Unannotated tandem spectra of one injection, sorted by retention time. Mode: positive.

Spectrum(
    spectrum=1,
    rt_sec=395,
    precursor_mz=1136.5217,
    peak_list={1136.5221: 100, 923.4077: 93, 825.4326: 49, 397.2062: 42, 924.4120: 41, 610.3143: 34, 709.3848: 27, 496.2738: 23, 1038.5452: 22, 826.4388: 20}
)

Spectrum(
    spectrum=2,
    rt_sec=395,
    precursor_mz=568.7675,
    peak_list={186.1219: 100, 284.1224: 67, 397.2050: 41, 201.1211: 37, 312.1552: 24, 214.1167: 23, 369.2101: 21, 496.2728: 16, 169.0956: 14, 330.1652: 11}
)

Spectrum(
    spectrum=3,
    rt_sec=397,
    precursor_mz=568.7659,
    peak_list={186.1234: 100, 284.1241: 67, 397.2083: 42, 201.1228: 35, 312.1560: 33, 369.2130: 21, 214.1184: 20, 496.2760: 16, 169.0965: 16, 266.1489: 11}
)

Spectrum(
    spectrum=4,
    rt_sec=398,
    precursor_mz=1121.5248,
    peak_list={1121.5238: 100, 365.2227: 16, 594.3279: 15, 583.3227: 8, 344.1798: 8, 366.2196: 8, 337.2233: 8, 440.2488: 7, 1104.5017: 6, 926.4980: 6}
)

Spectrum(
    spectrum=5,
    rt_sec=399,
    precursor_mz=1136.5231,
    peak_list={923.4120: 100, 1136.5211: 98, 825.4356: 59, 397.2074: 46, 924.4132: 45, 496.2780: 29, 284.1248: 27, 610.3195: 27, 709.3881: 26, 826.4381: 24}
)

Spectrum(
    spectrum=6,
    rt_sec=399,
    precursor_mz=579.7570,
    peak_list={186.1241: 100, 214.1177: 30, 169.0952: 22, 187.1248: 18, 284.1245: 17, 201.1215: 13, 229.1545: 11, 141.1021: 10, 397.2127: 9, 312.1566: 8}
)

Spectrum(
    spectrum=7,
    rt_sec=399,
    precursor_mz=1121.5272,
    peak_list={1121.5269: 100, 594.3174: 16, 344.1805: 15, 595.3256: 15, 583.3247: 14, 229.1557: 12, 365.2174: 11, 230.1088: 11, 781.4573: 11, 366.2198: 10}
)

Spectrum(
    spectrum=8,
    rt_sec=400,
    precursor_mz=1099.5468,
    peak_list={594.3220: 100, 365.2172: 79, 337.2220: 41, 595.3279: 29, 612.2265: 27, 741.2690: 25, 501.1956: 22, 869.3258: 20, 366.2194: 20, 230.1132: 19}
)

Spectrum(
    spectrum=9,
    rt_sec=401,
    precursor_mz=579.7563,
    peak_list={186.1234: 100, 214.1181: 27, 187.1267: 18, 284.1224: 16, 141.1011: 12, 169.0964: 11, 201.1241: 11, 397.2044: 10, 244.1304: 9, 369.2135: 7}
)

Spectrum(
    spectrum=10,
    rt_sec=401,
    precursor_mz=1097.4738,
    peak_list={612.2289: 100, 365.2184: 84, 594.3267: 82, 869.3320: 70, 501.1934: 69, 741.2688: 63, 229.1559: 51, 357.2142: 40, 369.1413: 40, 337.2229: 39}
)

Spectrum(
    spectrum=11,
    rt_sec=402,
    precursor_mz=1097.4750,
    peak_list={612.2251: 100, 741.2645: 93, 869.3217: 85, 501.1891: 75, 229.1561: 74, 369.1429: 48, 365.2189: 44, 357.2139: 42, 629.2515: 37, 344.1799: 34}
)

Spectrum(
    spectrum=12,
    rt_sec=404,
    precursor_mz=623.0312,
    peak_list={540.0060: 100, 623.0320: 99, 477.9901: 38, 558.0167: 30, 475.9941: 22, 393.9697: 18, 455.9887: 16, 415.9709: 12, 413.9755: 12, 541.0096: 11}
)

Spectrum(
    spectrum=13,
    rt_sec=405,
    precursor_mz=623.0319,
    peak_list={623.0325: 100, 540.0060: 93, 477.9887: 38, 558.0156: 30, 475.9925: 22, 393.9707: 19, 455.9879: 18, 413.9782: 15, 415.9706: 12, 541.0111: 12}
)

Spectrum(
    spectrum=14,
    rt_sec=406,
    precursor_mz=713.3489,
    peak_list={229.1543: 100, 245.1136: 19, 230.1580: 16, 212.1018: 14, 230.1144: 14, 440.2511: 13, 372.1656: 12, 244.1293: 9, 483.2059: 8, 354.1704: 7}
)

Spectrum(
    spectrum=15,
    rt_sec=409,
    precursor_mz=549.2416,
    peak_list={229.1542: 100, 244.0927: 28, 241.0824: 26, 369.1418: 21, 355.1226: 13, 213.0867: 12, 230.1571: 11, 240.0974: 11, 501.1903: 10, 373.1325: 9}
)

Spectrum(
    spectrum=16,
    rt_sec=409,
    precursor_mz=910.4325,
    peak_list={910.4299: 100, 797.3420: 9, 229.1560: 5, 798.3481: 5, 344.1805: 4, 230.1572: 3, 383.2292: 3, 649.3254: 3, 244.1249: 3, 230.1136: 2}
)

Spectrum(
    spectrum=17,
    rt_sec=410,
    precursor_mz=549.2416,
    peak_list={229.1540: 100, 244.0924: 29, 241.0813: 29, 369.1390: 18, 501.1943: 14, 355.1238: 12, 213.0871: 12, 230.1558: 11, 240.0967: 11, 258.1064: 11}
)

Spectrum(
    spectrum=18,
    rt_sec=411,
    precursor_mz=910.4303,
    peak_list={910.4325: 100, 797.3474: 12, 229.1553: 7, 244.1297: 5, 798.3558: 4, 344.1812: 4, 405.2155: 4, 340.1607: 4, 649.3266: 3, 211.1423: 3}
)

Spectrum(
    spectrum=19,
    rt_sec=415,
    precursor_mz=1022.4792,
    peak_list={1022.4758: 100, 496.2735: 49, 924.5025: 45, 595.3432: 29, 397.2051: 22, 925.5049: 21, 383.1902: 16, 673.3519: 15, 244.1326: 15, 497.2724: 15}
)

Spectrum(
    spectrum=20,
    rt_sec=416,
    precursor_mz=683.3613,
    peak_list={230.1130: 100, 355.1851: 11, 213.0864: 10, 231.1153: 10, 244.1286: 5, 229.1540: 3, 133.0603: 3, 356.1863: 3, 327.1912: 3, 329.1803: 2}
)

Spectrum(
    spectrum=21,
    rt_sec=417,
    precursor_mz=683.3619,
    peak_list={230.1131: 100, 231.1155: 12, 213.0873: 11, 355.1852: 10, 327.1895: 3, 329.1859: 3, 454.2521: 3, 244.1272: 3, 356.1878: 2, 133.0603: 2}
)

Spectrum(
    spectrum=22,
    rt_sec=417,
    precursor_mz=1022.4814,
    peak_list={1022.4805: 100, 924.5020: 45, 496.2763: 43, 595.3438: 30, 397.2065: 25, 925.5110: 16, 468.2831: 16, 383.1935: 15, 596.3474: 14, 825.4330: 13}
)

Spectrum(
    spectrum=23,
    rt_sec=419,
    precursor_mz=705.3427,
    peak_list={705.3417: 100, 688.3104: 39, 616.3318: 26, 229.1520: 23, 464.2462: 22, 591.3008: 20, 215.1405: 16, 230.1114: 13, 375.2392: 11, 244.1333: 11}
)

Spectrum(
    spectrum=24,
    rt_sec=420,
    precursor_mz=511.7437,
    peak_list={284.1234: 100, 312.1560: 57, 201.1227: 45, 397.2039: 44, 496.2795: 39, 330.1614: 33, 369.2142: 32, 383.1901: 31, 300.1525: 28, 429.2297: 28}
)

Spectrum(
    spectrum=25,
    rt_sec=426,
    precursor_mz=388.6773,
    peak_list={203.1021: 100, 197.1282: 71, 136.0741: 44, 159.0766: 31, 225.1229: 18, 340.1506: 16, 198.1297: 10, 204.1048: 8, 141.0664: 8, 185.0921: 7}
)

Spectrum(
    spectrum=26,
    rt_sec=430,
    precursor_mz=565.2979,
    peak_list={230.1134: 100, 193.0979: 58, 221.0935: 37, 186.1221: 28, 468.2471: 27, 226.1192: 15, 446.2033: 15, 214.1218: 14, 312.1523: 14, 339.1996: 13}
)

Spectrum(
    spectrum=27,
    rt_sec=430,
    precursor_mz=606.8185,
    peak_list={230.1130: 100, 337.2231: 41, 136.0753: 41, 365.2185: 29, 252.1318: 18, 183.1457: 17, 231.1145: 17, 229.1561: 15, 244.1294: 12, 213.0892: 12}
)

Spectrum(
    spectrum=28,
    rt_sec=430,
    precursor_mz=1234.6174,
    peak_list={1234.6086: 100, 798.3323: 23, 203.1018: 21, 594.3247: 14, 365.2198: 13, 344.1799: 12, 230.1156: 10, 411.1902: 9, 546.2531: 9, 577.2524: 9}
)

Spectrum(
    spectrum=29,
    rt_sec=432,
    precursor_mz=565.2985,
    peak_list={230.1127: 100, 193.0964: 70, 221.0904: 37, 226.1193: 37, 468.2448: 24, 231.1148: 22, 339.1985: 20, 284.1232: 18, 446.2012: 18, 186.1219: 17}
)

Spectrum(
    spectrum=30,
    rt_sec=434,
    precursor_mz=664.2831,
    peak_list={203.1023: 100, 136.0750: 70, 229.1577: 13, 244.1333: 10, 204.1080: 9, 299.1217: 6, 137.0786: 5, 120.0792: 5, 211.1471: 5, 185.0928: 5}
)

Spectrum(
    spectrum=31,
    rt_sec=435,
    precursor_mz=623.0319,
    peak_list={623.0311: 100, 540.0052: 90, 477.9880: 41, 558.0159: 32, 475.9936: 19, 393.9702: 19, 455.9872: 15, 415.9700: 12, 541.0064: 12, 413.9752: 11}
)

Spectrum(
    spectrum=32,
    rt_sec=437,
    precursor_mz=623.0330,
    peak_list={623.0309: 100, 540.0051: 95, 477.9880: 37, 558.0165: 30, 475.9933: 20, 393.9695: 17, 455.9880: 15, 413.9750: 13, 541.0065: 12, 415.9721: 11}
)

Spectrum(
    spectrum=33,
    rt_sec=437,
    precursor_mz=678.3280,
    peak_list={325.1308: 100, 211.1437: 66, 183.1476: 65, 258.0516: 57, 353.1202: 57, 229.1497: 32, 244.1322: 19, 326.1295: 19, 450.1790: 15, 116.0669: 15}
)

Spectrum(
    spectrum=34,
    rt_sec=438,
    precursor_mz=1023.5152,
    peak_list={1023.5132: 100, 496.2788: 16, 244.1286: 8, 924.5061: 8, 383.1996: 6, 468.2842: 6, 229.1537: 6, 910.4305: 5, 397.2061: 5, 595.3510: 5}
)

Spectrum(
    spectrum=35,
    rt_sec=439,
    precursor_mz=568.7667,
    peak_list={186.1222: 100, 284.1224: 71, 214.1210: 43, 397.2108: 40, 230.1165: 32, 201.1250: 26, 369.2101: 25, 312.1559: 25, 226.1169: 13, 567.2333: 13}
)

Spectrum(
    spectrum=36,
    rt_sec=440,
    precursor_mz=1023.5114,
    peak_list={1023.5146: 100, 383.2278: 11, 924.5045: 11, 496.2741: 9, 397.2098: 8, 910.4237: 7, 229.1482: 6, 244.1277: 6, 926.5029: 5, 825.4323: 5}
)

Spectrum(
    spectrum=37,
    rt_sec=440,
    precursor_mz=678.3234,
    peak_list={325.1301: 100, 183.1481: 61, 353.1255: 58, 211.1422: 45, 258.0508: 30, 229.1555: 22, 354.1279: 18, 326.2046: 18, 450.1735: 16, 326.1409: 14}
)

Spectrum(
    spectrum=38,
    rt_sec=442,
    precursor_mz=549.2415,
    peak_list={229.1536: 100, 355.1229: 27, 241.0841: 25, 369.1441: 21, 215.1403: 17, 244.1326: 17, 245.1105: 14, 275.0673: 14, 244.0909: 14, 133.0632: 13}
)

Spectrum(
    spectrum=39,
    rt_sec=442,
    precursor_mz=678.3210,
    peak_list={183.1491: 100, 211.1443: 83, 325.1297: 81, 353.1225: 50, 229.1524: 43, 258.0498: 27, 244.1336: 25, 201.1245: 20, 213.0906: 19, 230.1110: 19}
)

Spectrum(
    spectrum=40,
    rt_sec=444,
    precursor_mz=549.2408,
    peak_list={229.1544: 100, 230.1583: 18, 195.0790: 18, 244.1317: 15, 374.1817: 12, 258.1062: 12, 241.0849: 12, 501.2057: 11, 210.1101: 11, 244.0948: 11}
)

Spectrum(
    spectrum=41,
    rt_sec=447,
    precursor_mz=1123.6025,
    peak_list={539.2839: 100, 652.3668: 99, 583.3223: 79, 344.1825: 74, 392.2164: 66, 295.1657: 58, 472.2423: 49, 780.4269: 43, 511.2915: 37, 540.2889: 37}
)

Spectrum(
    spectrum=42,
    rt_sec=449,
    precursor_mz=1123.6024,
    peak_list={539.2859: 100, 344.1812: 72, 652.3700: 70, 392.2185: 65, 583.3224: 59, 295.1661: 52, 540.2891: 38, 653.3754: 34, 780.4261: 33, 511.2905: 32}
)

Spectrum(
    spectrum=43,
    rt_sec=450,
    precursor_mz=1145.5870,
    peak_list={1145.5867: 100, 229.1488: 5, 245.1128: 4, 540.1821: 4, 583.3204: 3, 344.1881: 3, 629.2693: 3, 653.3632: 3, 700.2888: 3, 297.1061: 3}
)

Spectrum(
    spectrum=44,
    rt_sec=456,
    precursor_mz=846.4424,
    peak_list={119.0848: 100, 415.2118: 93, 437.1931: 80, 135.0794: 47, 281.1392: 35, 416.2144: 25, 120.0879: 16, 147.0636: 9, 282.1441: 7, 129.0533: 6}
)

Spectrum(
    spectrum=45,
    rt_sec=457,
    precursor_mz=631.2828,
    peak_list={215.0811: 100, 169.0763: 33, 214.1063: 25, 243.1337: 19, 197.1292: 15, 244.1272: 15, 437.1932: 13, 102.0532: 12, 216.0825: 11, 371.1441: 10}
)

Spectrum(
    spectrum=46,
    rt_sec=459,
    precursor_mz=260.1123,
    peak_list={170.0609: 100, 188.0703: 36, 214.1418: 31, 130.0486: 28, 174.1160: 13, 142.0662: 13, 171.0632: 11, 196.1320: 10, 229.1287: 8, 144.0849: 8}
)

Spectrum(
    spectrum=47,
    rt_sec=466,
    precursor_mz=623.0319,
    peak_list={623.0311: 100, 540.0058: 93, 477.9893: 34, 558.0148: 34, 475.9946: 24, 393.9707: 22, 455.9883: 16, 413.9773: 12, 541.0083: 11, 331.9531: 10}
)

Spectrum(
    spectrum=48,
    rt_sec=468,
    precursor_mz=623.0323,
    peak_list={623.0316: 100, 540.0063: 89, 477.9892: 34, 558.0166: 27, 475.9914: 23, 393.9694: 18, 455.9882: 17, 413.9771: 13, 541.0089: 12, 415.9719: 12}
)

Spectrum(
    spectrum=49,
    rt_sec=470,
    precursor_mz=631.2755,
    peak_list={229.0956: 100, 184.0758: 29, 241.0831: 24, 258.1106: 19, 183.0911: 19, 229.1546: 15, 276.1179: 14, 244.1293: 14, 230.1003: 14, 197.1300: 11}
)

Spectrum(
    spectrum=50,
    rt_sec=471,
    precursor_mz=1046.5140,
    peak_list={1046.5211: 100, 245.1158: 11, 583.3297: 8, 827.4208: 7, 229.1087: 7, 197.1266: 7, 229.1564: 6, 217.1207: 6, 321.0803: 6, 549.4975: 5}
)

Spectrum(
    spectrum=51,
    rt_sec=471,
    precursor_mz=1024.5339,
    peak_list={295.1650: 100, 392.2166: 79, 539.2845: 75, 652.3688: 62, 245.1123: 46, 583.3259: 41, 540.2875: 24, 511.2966: 23, 653.3793: 19, 314.1816: 19}
)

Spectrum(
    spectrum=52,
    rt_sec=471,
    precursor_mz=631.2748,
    peak_list={229.0968: 100, 184.0750: 23, 367.1570: 16, 244.1303: 14, 230.1000: 13, 241.0807: 10, 183.0904: 10, 188.0736: 9, 258.1103: 9, 323.1718: 8}
)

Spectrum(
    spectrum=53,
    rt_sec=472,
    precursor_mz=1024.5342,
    peak_list={539.2851: 100, 295.1644: 97, 392.2175: 78, 652.3743: 66, 583.3232: 64, 245.1140: 59, 511.2896: 41, 540.2903: 36, 355.1626: 23, 393.2156: 22}
)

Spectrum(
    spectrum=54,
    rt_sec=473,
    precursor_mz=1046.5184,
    peak_list={1046.5142: 100, 244.1323: 7, 245.1107: 6, 344.1823: 4, 332.1500: 3, 300.1698: 3, 1044.4509: 3, 499.2827: 3, 147.0793: 3, 634.3416: 3}
)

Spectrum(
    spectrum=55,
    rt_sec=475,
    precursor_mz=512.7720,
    peak_list={245.1138: 100, 295.1621: 39, 217.1322: 29, 358.2097: 28, 455.2643: 23, 195.1099: 21, 209.0940: 18, 486.2803: 14, 267.1399: 14, 170.1204: 14}
)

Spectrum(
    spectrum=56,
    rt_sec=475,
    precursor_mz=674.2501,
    peak_list={332.1436: 100, 185.0921: 30, 235.0925: 25, 314.1315: 18, 157.0974: 15, 229.1512: 15, 333.1482: 14, 215.1381: 14, 244.1319: 13, 230.1136: 11}
)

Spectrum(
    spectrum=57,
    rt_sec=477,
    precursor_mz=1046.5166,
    peak_list={1046.5178: 100, 344.1838: 3, 245.1129: 3, 332.1405: 3, 653.3831: 2, 229.1570: 2, 849.4063: 2, 472.1768: 2, 499.2723: 2, 211.1485: 2}
)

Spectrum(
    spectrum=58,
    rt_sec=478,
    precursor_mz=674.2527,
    peak_list={332.1449: 100, 185.0914: 41, 235.0913: 37, 333.1519: 17, 157.0946: 11, 284.1293: 10, 217.0834: 10, 186.0939: 10, 229.1548: 8, 314.1339: 7}
)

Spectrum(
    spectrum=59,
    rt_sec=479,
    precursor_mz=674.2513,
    peak_list={332.1438: 100, 235.0934: 48, 333.1465: 30, 185.0917: 29, 157.0956: 22, 229.1551: 11, 201.1259: 11, 183.1454: 10, 343.1115: 7, 227.1054: 6}
)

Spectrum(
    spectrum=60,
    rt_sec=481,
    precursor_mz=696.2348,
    peak_list={696.2322: 100, 567.1948: 35, 453.1933: 30, 244.1322: 20, 229.1556: 15, 324.1628: 14, 622.0252: 13, 260.1133: 8, 694.2845: 7, 568.1935: 7}
)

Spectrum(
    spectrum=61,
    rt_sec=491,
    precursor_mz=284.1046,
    peak_list={185.0698: 100, 167.0603: 30, 238.0942: 25, 213.0641: 23, 186.0791: 7, 140.0505: 7, 239.0997: 7, 284.1068: 6, 240.1126: 5, 241.1318: 4}
)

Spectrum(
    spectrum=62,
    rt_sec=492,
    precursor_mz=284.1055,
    peak_list={185.0708: 100, 167.0587: 43, 213.0663: 37, 238.0964: 32, 186.0693: 9, 218.0662: 8, 239.0979: 7, 222.0742: 6, 173.0749: 5, 237.0804: 5}
)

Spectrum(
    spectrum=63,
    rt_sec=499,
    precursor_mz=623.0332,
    peak_list={540.0057: 100, 623.0321: 94, 477.9892: 33, 558.0163: 29, 455.9878: 20, 475.9932: 16, 393.9690: 16, 413.9763: 14, 541.0082: 13, 331.9549: 12}
)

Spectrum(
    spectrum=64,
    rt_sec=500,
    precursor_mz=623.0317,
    peak_list={623.0319: 100, 540.0061: 94, 477.9898: 36, 558.0159: 33, 475.9944: 25, 393.9709: 23, 455.9851: 17, 415.9727: 16, 413.9742: 11, 331.9542: 11}
)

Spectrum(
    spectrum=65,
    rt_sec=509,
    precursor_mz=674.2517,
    peak_list={332.1461: 100, 185.0928: 33, 235.0931: 32, 333.1477: 28, 229.1525: 13, 314.1369: 12, 148.0620: 8, 157.0965: 8, 339.1158: 7, 244.1278: 7}
)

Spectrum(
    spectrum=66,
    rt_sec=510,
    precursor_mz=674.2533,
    peak_list={332.1464: 100, 235.0906: 40, 185.0915: 35, 333.1504: 17, 157.0970: 14, 314.1330: 11, 244.1293: 9, 203.1032: 8, 343.1145: 7, 229.1542: 6}
)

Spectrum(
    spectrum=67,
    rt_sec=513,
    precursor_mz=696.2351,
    peak_list={696.2360: 100, 453.1956: 45, 567.1927: 39, 354.1256: 21, 324.1574: 12, 229.1498: 11, 622.0287: 11, 203.0990: 9, 213.1240: 8, 257.1105: 8}
)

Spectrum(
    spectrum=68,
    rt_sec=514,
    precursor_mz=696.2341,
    peak_list={696.2337: 100, 567.1912: 31, 453.1938: 21, 203.1014: 13, 324.1544: 13, 354.1257: 12, 454.1954: 11, 325.1563: 8, 568.2048: 8, 328.1528: 7}
)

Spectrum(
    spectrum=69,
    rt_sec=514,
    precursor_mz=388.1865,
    peak_list={225.0422: 100, 184.0764: 63, 299.0617: 22, 223.0648: 22, 229.1001: 20, 130.0666: 16, 183.0910: 16, 226.0400: 15, 171.0120: 12, 196.0735: 9}
)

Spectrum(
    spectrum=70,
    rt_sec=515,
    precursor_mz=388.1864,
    peak_list={225.0434: 100, 184.0749: 72, 229.0981: 51, 223.0649: 38, 299.0586: 35, 130.0633: 20, 171.0158: 19, 183.0956: 18, 224.0672: 17, 155.0190: 14}
)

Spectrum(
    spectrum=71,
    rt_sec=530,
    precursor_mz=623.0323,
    peak_list={623.0314: 100, 540.0058: 89, 477.9896: 32, 558.0143: 27, 393.9722: 22, 455.9874: 17, 475.9950: 17, 413.9762: 14, 415.9705: 11, 541.0082: 11}
)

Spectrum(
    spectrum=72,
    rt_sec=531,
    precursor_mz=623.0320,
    peak_list={623.0309: 100, 540.0065: 99, 477.9883: 38, 558.0166: 31, 475.9938: 22, 455.9878: 17, 393.9691: 17, 413.9767: 14, 415.9730: 12, 541.0077: 12}
)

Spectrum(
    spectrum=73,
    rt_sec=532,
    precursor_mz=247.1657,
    peak_list={124.0856: 100, 148.0871: 35, 107.0605: 14, 125.0899: 14, 165.1109: 13, 131.0690: 9, 121.0788: 7, 202.0556: 7, 158.0624: 7, 133.0642: 6}
)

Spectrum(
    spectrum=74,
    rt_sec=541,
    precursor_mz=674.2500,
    peak_list={332.1444: 100, 235.0910: 41, 157.1004: 24, 185.0902: 23, 333.1447: 16, 440.1681: 8, 229.1522: 8, 268.0843: 8, 166.0851: 6, 314.1393: 6}
)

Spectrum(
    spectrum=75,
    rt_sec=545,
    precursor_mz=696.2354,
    peak_list={696.2372: 100, 693.4788: 73, 567.1976: 34, 453.2007: 27, 694.4724: 23, 211.1420: 14, 310.3150: 12, 454.1999: 11, 282.2728: 10, 550.1744: 9}
)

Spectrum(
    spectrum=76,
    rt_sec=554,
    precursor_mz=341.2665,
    peak_list={341.2658: 100, 138.0522: 10, 149.1320: 10, 165.1030: 9, 193.0921: 8, 257.0514: 8, 107.0634: 8, 95.0872: 7, 123.0967: 7, 112.0768: 7}
)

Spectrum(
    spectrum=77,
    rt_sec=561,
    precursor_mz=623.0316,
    peak_list={623.0326: 100, 540.0063: 91, 477.9891: 35, 558.0167: 32, 393.9703: 22, 475.9933: 20, 455.9877: 18, 415.9726: 13, 541.0099: 12, 413.9763: 12}
)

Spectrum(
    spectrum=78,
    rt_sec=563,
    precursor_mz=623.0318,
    peak_list={623.0316: 100, 540.0060: 99, 477.9894: 37, 558.0168: 32, 455.9876: 20, 393.9706: 20, 475.9942: 20, 413.9754: 16, 415.9724: 14, 541.0088: 11}
)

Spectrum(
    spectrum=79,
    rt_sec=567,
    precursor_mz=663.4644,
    peak_list={663.4669: 100, 119.0836: 6, 229.1545: 5, 347.2563: 5, 203.1019: 4, 136.0622: 4, 309.2752: 4, 263.1280: 4, 342.2012: 3, 188.0460: 3}
)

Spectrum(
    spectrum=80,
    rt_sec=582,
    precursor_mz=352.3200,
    peak_list={350.1667: 100, 307.1674: 87, 179.1140: 84, 95.0861: 70, 306.1323: 62, 210.0858: 60, 158.0798: 59, 327.1182: 55, 120.0808: 55, 293.1776: 52}
)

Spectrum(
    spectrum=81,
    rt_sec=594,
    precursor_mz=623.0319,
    peak_list={623.0324: 100, 540.0071: 98, 477.9891: 36, 558.0191: 35, 393.9710: 21, 475.9949: 21, 455.9873: 19, 413.9757: 14, 415.9732: 13, 541.0100: 10}
)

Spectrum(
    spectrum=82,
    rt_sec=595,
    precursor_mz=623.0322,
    peak_list={623.0319: 100, 540.0061: 89, 477.9890: 34, 558.0163: 30, 393.9710: 19, 475.9945: 18, 455.9874: 17, 413.9765: 13, 415.9727: 12, 541.0115: 11}
)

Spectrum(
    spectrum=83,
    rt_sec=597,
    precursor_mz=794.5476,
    peak_list={551.3273: 100, 607.3890: 92, 495.2638: 71, 663.4514: 63, 552.3338: 38, 608.3935: 33, 664.4575: 29, 496.2663: 23, 132.1009: 21, 609.3965: 10}
)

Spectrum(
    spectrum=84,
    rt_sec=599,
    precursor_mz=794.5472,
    peak_list={607.3901: 100, 551.3268: 92, 495.2650: 73, 663.4536: 64, 552.3315: 37, 608.3934: 35, 664.4563: 32, 496.2701: 24, 132.1003: 18, 439.2015: 12}
)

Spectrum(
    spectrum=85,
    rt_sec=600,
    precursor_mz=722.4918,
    peak_list={495.2658: 100, 551.3278: 99, 685.4349: 92, 607.3903: 77, 552.3306: 35, 663.4552: 34, 496.2694: 31, 608.3916: 28, 439.2024: 21, 664.4592: 14}
)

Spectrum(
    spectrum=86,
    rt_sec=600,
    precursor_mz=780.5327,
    peak_list={551.3320: 100, 607.3903: 95, 495.2658: 79, 663.4512: 52, 608.3961: 35, 552.3296: 33, 496.2673: 26, 664.4522: 16, 118.0866: 10, 439.2010: 10}
)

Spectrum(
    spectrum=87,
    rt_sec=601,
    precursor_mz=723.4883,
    peak_list={685.4344: 100, 551.3280: 78, 495.2646: 78, 607.3914: 51, 686.4366: 34, 496.2696: 33, 552.3313: 26, 663.4548: 25, 608.3912: 20, 439.2022: 15}
)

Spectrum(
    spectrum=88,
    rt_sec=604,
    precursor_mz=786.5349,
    peak_list={124.0861: 100, 125.0827: 34, 551.3322: 17, 495.2649: 15, 607.3813: 10, 552.3384: 9, 496.2694: 7, 663.4498: 7, 664.4517: 5, 609.3906: 5}
)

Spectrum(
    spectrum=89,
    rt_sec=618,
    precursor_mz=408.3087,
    peak_list={250.1784: 100, 206.1528: 39, 266.1719: 37, 178.1187: 31, 164.1046: 24, 136.0744: 22, 192.1353: 19, 150.0889: 13, 248.1578: 9, 251.1838: 8}
)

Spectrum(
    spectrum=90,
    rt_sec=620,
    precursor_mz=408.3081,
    peak_list={250.1774: 100, 178.1201: 42, 266.1731: 38, 192.1338: 24, 206.1511: 17, 248.1610: 14, 150.0896: 13, 164.1055: 12, 251.1827: 12, 136.0751: 11}
)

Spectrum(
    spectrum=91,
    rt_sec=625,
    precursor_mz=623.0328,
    peak_list={623.0319: 100, 540.0049: 86, 558.0163: 31, 477.9902: 30, 475.9958: 17, 393.9711: 16, 455.9865: 14, 413.9774: 14, 415.9753: 9, 541.0101: 9}
)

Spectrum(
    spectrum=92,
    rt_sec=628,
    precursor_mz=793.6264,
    peak_list={250.1772: 100, 221.1740: 95, 266.1726: 24, 206.1527: 20, 222.1785: 11, 251.1823: 11, 236.1626: 10, 220.1663: 10, 362.3021: 9, 192.1353: 9}
)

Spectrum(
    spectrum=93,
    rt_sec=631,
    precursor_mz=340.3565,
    peak_list={338.2838: 100, 340.3566: 79, 134.0956: 18, 267.1956: 8, 266.1942: 4, 135.1009: 3, 101.0615: 3, 247.1181: 3, 294.1716: 3, 221.0599: 3}
)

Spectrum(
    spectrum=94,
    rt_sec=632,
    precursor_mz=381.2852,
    peak_list={381.2852: 100, 336.2256: 70, 234.1131: 50, 291.1765: 44, 236.1255: 25, 225.1607: 24, 279.1691: 21, 180.1000: 20, 340.3571: 18, 206.1152: 16}
)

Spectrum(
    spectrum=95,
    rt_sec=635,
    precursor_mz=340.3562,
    peak_list={340.3576: 100, 338.2843: 78, 134.0939: 24, 135.0999: 9, 294.1700: 8, 267.1965: 7, 221.0524: 7, 296.1068: 7, 293.1715: 6, 136.1084: 6}
)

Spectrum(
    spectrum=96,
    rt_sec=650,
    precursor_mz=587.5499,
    peak_list={587.5530: 100, 558.0195: 18, 323.1404: 11, 243.1321: 10, 585.5300: 8, 297.1510: 7, 299.2112: 7, 335.1102: 7, 423.1808: 7, 226.0690: 7}
)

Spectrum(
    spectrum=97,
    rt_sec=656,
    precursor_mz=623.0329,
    peak_list={623.0339: 100, 540.0076: 84, 558.0167: 33, 477.9902: 32, 475.9950: 25, 393.9695: 22, 455.9863: 18, 415.9727: 15, 541.0091: 14, 331.9517: 12}
)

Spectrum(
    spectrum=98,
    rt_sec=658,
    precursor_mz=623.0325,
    peak_list={540.0055: 100, 623.0339: 99, 477.9888: 45, 558.0151: 36, 475.9919: 26, 393.9691: 21, 455.9896: 20, 413.9759: 17, 415.9709: 15, 331.9541: 12}
)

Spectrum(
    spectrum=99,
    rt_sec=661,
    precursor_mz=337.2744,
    peak_list={337.2717: 100, 291.1323: 10, 311.1670: 7, 135.1187: 6, 158.0996: 6, 146.0592: 6, 179.1215: 6, 225.0330: 6, 147.1095: 6, 335.1450: 6}
)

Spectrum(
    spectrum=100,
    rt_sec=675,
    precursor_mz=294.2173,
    peak_list={249.1570: 100, 125.0695: 53, 221.1635: 46, 137.0696: 42, 158.0562: 41, 247.1425: 40, 250.1635: 31, 294.2165: 25, 201.0998: 16, 248.1463: 16}
)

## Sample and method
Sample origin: Staphylococcus aureus
Instrument: maXis
Preparation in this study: Supernatant freeze-dried, extracted with methanol-water (4:1); UPLC C18 Kinetex 1.7 um 50x2.1 mm, maXis Q-TOF, ESI positive.
Sample: time: day 6; material: culture supernatant; extract: methanol-water (4:1); strain: JE2; treatment: monoculture; medium: BHI broth, anaerobic
Dataset: C.acnes and S.aureus BHI coculture
Accession: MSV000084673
